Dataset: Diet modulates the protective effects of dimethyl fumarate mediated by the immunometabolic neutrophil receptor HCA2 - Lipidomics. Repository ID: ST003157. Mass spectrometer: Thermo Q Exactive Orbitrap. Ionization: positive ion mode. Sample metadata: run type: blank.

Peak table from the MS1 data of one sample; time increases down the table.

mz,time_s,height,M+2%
806.840,2178,2.9e4,-
1043.805,2178,2.4e4,-
509.957,2178,2.4e4,-
859.816,2178,2.3e4,-
498.843,2178,2.3e4,-
682.806,2178,2.0e4,-
510.887,2178,1.9e4,-
534.543,2180,3.8e4,-
570.458,2180,3.0e4,-
901.808,2180,2.4e4,-
694.716,2180,2.4e4,-
499.904,2180,2.3e4,-
607.509,2180,2.3e4,-
907.831,2180,2.3e4,-
562.574,2180,2.2e4,-
760.906,2180,2.1e4,-
1127.779,2181,3.3e4,-
1087.824,2181,3.3e4,-
1036.760,2181,2.9e4,-
1052.765,2181,2.5e4,-
1721.956,2181,2.3e4,-
829.081,2181,2.0e4,-
584.473,2181,1.7e4,-
1342.781,2184,2.3e4,-
727.862,2184,2.3e4,-
776.803,2185,5.3e4,-
566.503,2185,4.7e4,-
554.560,2185,4.6e4,-
883.054,2185,3.2e4,-
567.552,2185,2.5e4,-
339.345,2185,2.4e4,-
482.405,2185,2.1e4,-
301.141,2185,2.0e4,-
399.346,2185,2.0e4,-
533.473,2185,1.9e4,-
777.809,2186,4.5e4,-
666.684,2186,3.2e4,-
815.873,2186,2.7e4,-
833.870,2186,2.5e4,-
611.185,2186,2.3e4,-
